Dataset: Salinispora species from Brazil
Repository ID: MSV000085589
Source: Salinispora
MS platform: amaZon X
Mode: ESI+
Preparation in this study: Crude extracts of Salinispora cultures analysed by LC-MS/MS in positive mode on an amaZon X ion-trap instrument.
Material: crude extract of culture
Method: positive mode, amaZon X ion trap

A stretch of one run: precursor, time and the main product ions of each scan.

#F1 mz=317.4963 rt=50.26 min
    255.2730,999
    261.0855,636
    257.1467,329

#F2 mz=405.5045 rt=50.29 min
    293.1099,999
    335.2070,905
    322.1510,234
    267.0131,206
    321.2640,148
    360.2106,135
    293.2594,119
    359.2108,77
    336.0853,44

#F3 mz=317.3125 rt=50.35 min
    261.0547,999
    285.9913,468

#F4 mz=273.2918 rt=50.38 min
    257.2106,999

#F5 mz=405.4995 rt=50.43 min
    335.2119,999
    293.1221,806
    321.2108,225
    203.0546,214
    360.2059,156
    277.1888,94
    387.2735,84
    391.3043,68
    235.1482,56
    332.0854,51
    294.1161,48
    358.1486,44
    219.1763,26
    322.3014,22
    373.1793,21

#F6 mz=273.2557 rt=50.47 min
    254.1142,999

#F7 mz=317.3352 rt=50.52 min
    261.1146,999

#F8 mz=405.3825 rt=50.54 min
    293.1520,999
    335.1966,790
    336.1440,662
    360.2294,395
    226.0230,277
    277.0848,253
    321.1170,207
    317.0545,168
    359.1834,118
    200.0502,112
    321.2899,111
    387.3049,84
    362.2108,84
    223.1166,82
    358.9296,69
    273.0545,62
    286.0843,60
    231.0217,45

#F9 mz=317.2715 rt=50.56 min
    210.9919,999
    271.0234,644
    202.0856,558

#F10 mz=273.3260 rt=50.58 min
    254.3045,999

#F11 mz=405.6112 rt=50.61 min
    335.1758,999
    293.1813,958
    336.2369,586
    376.3356,257
    360.2783,222
    321.1989,167
    278.0863,135
    277.0703,133
    387.1176,74
    387.4328,72
    269.0220,53
    277.2371,38
    347.2706,33
    301.1151,28
    377.1451,25
    306.2084,22

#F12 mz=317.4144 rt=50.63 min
    301.0857,999
    204.8666,609
    275.2408,388
    261.1787,371
    274.0854,264
    303.2098,217

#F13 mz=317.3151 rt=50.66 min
    301.0546,999
    242.2412,705
    260.8125,47

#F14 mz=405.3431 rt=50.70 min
    335.2210,999
    387.3266,906
    293.1697,554
    315.1482,436
    295.2105,319
    294.2416,268
    277.1169,138
    388.1785,138
    346.0226,136
    337.1803,128
    274.2417,67
    360.2391,39
    293.8915,21

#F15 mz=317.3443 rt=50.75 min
    271.1170,999

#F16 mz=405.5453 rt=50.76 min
    293.1251,999
    335.2000,593
    294.0857,221
    359.0599,178
    336.2715,157
    341.8360,105
    274.0723,99
    373.1170,82
    321.2964,75
    322.0956,73
    402.3292,56
    377.1484,56
    278.1481,54
    249.1169,49
    347.2113,46
    337.2107,44
    385.9935,42
    390.2416,37
    265.0545,35
    284.2420,31
    207.1172,30
    247.1169,28

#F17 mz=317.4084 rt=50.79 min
    261.1795,999
    256.1483,784
    273.2041,166

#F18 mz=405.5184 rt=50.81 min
    293.1792,999
    335.1590,738
    321.1461,409
    359.1473,211
    360.2305,182
    347.2704,176
    336.1901,159
    244.0544,101
    336.9301,82
    322.2184,68
    363.2729,60
    294.1794,57
    289.1173,43
    278.1794,41
    377.3665,35
    387.2421,32
    295.1159,26
    334.2408,22

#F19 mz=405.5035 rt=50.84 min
    293.1455,999
    321.2600,223
    335.2474,182
    336.3047,165
    277.1797,120
    294.2734,97
    360.2791,92
    331.3361,76
    361.1168,76
    387.2741,57

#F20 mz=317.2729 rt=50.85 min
    234.1169,999
    271.2100,448

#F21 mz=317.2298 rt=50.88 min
    242.9611,999

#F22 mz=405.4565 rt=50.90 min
    335.2163,999
    293.1286,840
    321.1743,228
    336.2229,197
    215.8984,133
    235.1379,94
    295.1161,62
    387.2598,59
    276.9915,47
    260.1772,45
    350.2101,41
    236.9282,41
    322.1477,30
    361.0862,27
    361.3721,20

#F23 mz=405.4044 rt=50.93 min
    293.1547,999
    335.2599,694
    336.1799,357
    294.0084,166
    322.1477,154
    387.2275,139
    367.3672,131
    388.2106,89
    277.0253,63
    321.2090,63
    293.3516,61
    346.1168,46
    295.1168,29

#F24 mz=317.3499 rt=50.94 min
    255.3359,999

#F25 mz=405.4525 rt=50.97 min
    335.1655,999
    293.0926,719
    343.2739,309
    336.1484,249
    321.1924,180
    345.1171,140
    243.9917,130
    295.0854,83
    360.3355,58
    363.8663,50

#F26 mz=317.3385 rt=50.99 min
    271.0625,999

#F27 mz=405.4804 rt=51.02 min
    293.1760,999
    335.2013,353
    359.1554,166
    336.1478,131
    334.2736,111
    209.1172,97
    278.0541,59
    295.0777,46
    360.2728,42

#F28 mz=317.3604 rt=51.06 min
    259.1171,999

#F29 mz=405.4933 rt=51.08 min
    293.1387,999
    335.1482,722
    360.3136,391
    321.1765,362
    214.1171,211
    294.1713,187
    295.0857,114
    335.3521,103
    328.2111,93
    322.2416,88
    287.0549,88
    359.1168,87
    361.1799,78
    336.2687,77
    358.3358,72
    387.3354,72
    232.8673,71
    345.2106,59
    388.2415,46
    349.0829,39
    337.2396,34
    403.3680,34

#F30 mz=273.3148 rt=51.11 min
    254.2083,999

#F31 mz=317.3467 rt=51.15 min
    206.0233,999
    300.2298,81
    261.1250,48

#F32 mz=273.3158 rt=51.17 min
    254.0729,999

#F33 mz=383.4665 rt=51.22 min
    365.2831,999
    281.1367,514
    315.0233,434
    295.2729,244
    327.1230,225
    267.0234,225
    206.8987,133
    326.2418,91
    203.0216,84
    225.0855,51
    214.0534,30

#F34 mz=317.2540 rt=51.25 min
    299.1482,999
    290.1450,78

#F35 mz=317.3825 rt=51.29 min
    271.1430,999

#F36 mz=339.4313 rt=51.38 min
    258.0556,999

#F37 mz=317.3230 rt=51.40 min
    299.1480,999
    261.1792,507
    206.9799,30

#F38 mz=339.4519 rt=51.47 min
    221.2416,999

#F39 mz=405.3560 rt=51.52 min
    293.1644,999
    335.1833,725
    294.1517,282
    321.1491,225
    359.1581,210
    360.2905,131
    277.0234,113
    318.0860,104
    336.0958,81
    388.2412,72
    265.1790,62
    294.2551,47
    260.2100,46
    294.9893,30
    369.2088,27

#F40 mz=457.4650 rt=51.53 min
    313.1624,999
    261.0634,646
    369.2224,442
    314.1682,129
    441.3984,104
    399.0859,84
    371.7420,74
    370.3354,73
    343.1171,72
    282.9605,70
    383.3045,70
    373.1390,70
    397.2736,68
    373.3174,63
    411.3563,56
    295.0860,53
    390.2042,43
    438.3352,42
    288.1819,41
    427.3104,37
    396.3055,34
    412.2413,32

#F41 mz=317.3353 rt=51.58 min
    272.9600,999
    203.0218,388
    270.9792,48

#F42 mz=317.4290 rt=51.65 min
    289.0846,999

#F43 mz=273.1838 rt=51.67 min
    254.2078,999

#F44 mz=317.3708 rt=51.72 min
    229.2414,999
    289.1472,721
    288.1761,554

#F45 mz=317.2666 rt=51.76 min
    270.9917,999
    261.1483,554
    254.2421,412
    245.0853,365
    273.2104,317
    257.1169,249
    249.0536,246
    298.3608,70

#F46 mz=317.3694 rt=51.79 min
    261.0855,999

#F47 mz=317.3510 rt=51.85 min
    221.2108,999
    270.1788,474

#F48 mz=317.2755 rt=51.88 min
    282.1798,999
    227.2107,853
    208.1174,450
    234.0219,407

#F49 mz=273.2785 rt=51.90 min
    212.1794,999
    200.0511,474

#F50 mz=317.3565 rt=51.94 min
    307.0228,999
    216.1172,540

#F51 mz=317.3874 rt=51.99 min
    273.1172,999
    288.9922,836

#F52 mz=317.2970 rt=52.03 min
    272.0854,999
    273.1473,320

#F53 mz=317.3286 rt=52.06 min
    226.2105,999

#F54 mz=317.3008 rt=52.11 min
    214.2421,999

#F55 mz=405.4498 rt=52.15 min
    335.1765,999
    293.1672,320
    336.2303,157
    268.8364,132
    368.9921,79
    303.1793,77
    207.2104,74
    359.1058,69
    335.3820,63
    360.2736,60
    321.2107,59
    374.2107,53
    338.2104,49
    294.2104,43
    247.1156,41
    295.0544,39
    225.1174,38
    322.1488,31
    349.1459,29
    212.1481,28

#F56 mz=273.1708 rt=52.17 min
    245.0837,999

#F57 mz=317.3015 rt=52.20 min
    270.9300,999
    217.0228,264

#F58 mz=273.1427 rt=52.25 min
    255.1169,999
    254.2107,776

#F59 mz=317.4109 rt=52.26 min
    257.1793,999
    249.0478,206

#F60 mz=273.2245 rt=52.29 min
    254.2101,999

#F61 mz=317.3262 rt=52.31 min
    270.9590,999
    301.0240,981
    274.1775,698

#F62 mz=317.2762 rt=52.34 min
    208.0229,999
    300.2395,160

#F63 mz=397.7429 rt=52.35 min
    296.0848,999
    268.0847,919
    379.3251,813
    240.0807,478
    380.2296,399
    314.1058,338
    239.8042,236
    232.9013,207
    249.9980,197
    244.0232,195
    329.1483,177
    350.7733,172
    294.8670,119
    267.0225,107
    329.9307,87
    369.1223,85
    370.1167,82
    285.0544,62
    368.1159,60
    314.2697,52
    270.9597,50
    365.2112,49
